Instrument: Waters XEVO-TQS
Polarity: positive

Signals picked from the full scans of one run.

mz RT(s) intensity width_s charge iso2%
750.890 382 1.3e8 196 - -
535.949 382 3.6e7 8 - -
751.018 384 1.3e8 193 - -
485.764 386 3.3e7 8 - -
459.711 390 4.0e7 170 - -
733.864 391 3.8e7 6 - -
612.313 393 3.8e7 29 - -
832.178 393 3.2e7 8 - -
326.433 395 3.3e7 10 - -
832.754 400 3.2e7 11 - -
832.498 400 3.0e7 11 - -
535.949 401 3.6e7 30 - -
737.129 401 3.4e7 16 - -
686.371 401 3.2e7 15 - -
733.864 402 3.7e7 10 - -
334.692 402 3.4e7 19 - -
760.107 403 3.6e7 136 - -
457.727 404 3.3e7 5 - -
831.602 411 3.1e7 9 - -
536.013 412 3.3e7 14 - -
832.818 414 3.3e7 7 - -
535.821 414 3.1e7 6 - -
536.077 418 3.2e7 47 - -
240.010 418 3.1e7 10 - -
457.727 419 3.7e7 11 - -
750.378 419 3.5e7 8 - -
831.666 425 3.5e7 61 - -
832.754 426 3.1e7 8 - -
734.056 431 3.4e7 18 - -
535.821 431 3.2e7 7 - -
536.141 431 3.1e7 8 - -
612.313 432 3.4e7 26 - -
240.266 435 3.2e7 9 - -
535.885 440 3.4e7 31 - -
832.178 443 3.1e7 13 - -
535.821 447 3.2e7 11 - -
736.553 452 3.4e7 17 - -
831.666 457 3.2e7 13 - -
536.141 457 3.2e7 17 - -
409.205 458 3.5e7 9 - -
832.178 458 3.3e7 13 - -
694.500 459 3.8e7 43 - -
737.257 460 3.6e7 99 - -
832.818 460 3.1e7 24 - -
535.821 462 3.2e7 61 - -
334.692 465 3.2e7 5 - -
832.882 465 3.1e7 35 - -
686.371 466 3.1e7 23 - -
409.013 467 3.4e7 17 - -
712.486 467 3.3e7 6 - -
716.262 468 3.6e7 113 - -
515.786 472 3.4e7 71 - -
760.171 473 3.3e7 41 - -
457.727 474 3.5e7 8 - -
409.205 474 3.0e7 9 - -
536.013 475 3.6e7 105 - -
409.077 476 3.3e7 18 - -
334.692 477 3.1e7 9 - -
752.170 479 3.1e7 13 - -
409.269 495 3.6e7 15 - -
409.205 495 3.5e7 21 - -
409.077 495 3.4e7 109 - -
409.141 495 3.3e7 15 - -
536.141 495 3.3e7 35 - -
408.949 495 3.1e7 22 - -
831.666 498 3.2e7 66 - -
760.171 499 3.1e7 22 - -
712.486 500 3.0e7 18 - -
736.553 506 3.7e7 61 - -
760.171 506 3.1e7 9 - -
832.818 506 3.0e7 9 - -
535.757 508 3.5e7 13 - -
832.882 508 3.0e7 18 - -
487.621 509 3.3e7 42 - -
712.486 509 2.9e7 14 - -
408.949 517 3.5e7 19 - -
409.141 517 3.3e7 49 - -
408.885 517 3.2e7 25 - -
751.466 521 3.6e7 19 - -
409.269 521 3.2e7 24 - -
832.178 521 3.1e7 38 - -
409.333 524 2.9e7 14 - -
457.727 525 3.3e7 11 - -
334.692 525 3.1e7 13 - -
832.818 525 3.0e7 11 - -
694.500 530 3.1e7 13 - -
831.602 532 3.1e7 11 - -
737.321 533 3.3e7 22 - -
536.141 535 3.3e7 17 - -
459.711 535 3.1e7 33 - -
409.269 537 3.3e7 37 - -
832.946 537 3.0e7 14 - -
733.992 539 3.8e7 123 - -
734.120 539 3.6e7 17 - -
736.553 539 3.3e7 38 - -
535.693 539 2.9e7 5 - -
833.010 540 3.0e7 13 - -
832.882 543 3.1e7 24 - -
408.885 544 3.2e7 26 - -
716.262 545 3.0e7 10 - -
327.330 549 3.2e7 32 - -
832.178 549 2.9e7 11 - -
409.013 554 3.7e7 91 - -
759.403 554 3.5e7 87 - -
694.500 555 2.9e7 15 - -
832.754 557 3.0e7 27 - -
612.313 559 3.1e7 35 - -
515.786 560 3.2e7 24 - -
457.727 560 3.2e7 6 - -
459.711 561 2.9e7 31 - -
535.693 562 3.1e7 15 - -
716.262 568 3.2e7 30 - -
832.178 568 3.0e7 15 - -
535.821 572 3.3e7 74 - -
832.818 576 3.0e7 14 - -
409.269 581 3.1e7 14 - -
515.786 583 3.1e7 7 - -
694.500 585 3.0e7 17 - -
737.257 587 2.9e7 16 - -
832.754 588 2.9e7 6 - -
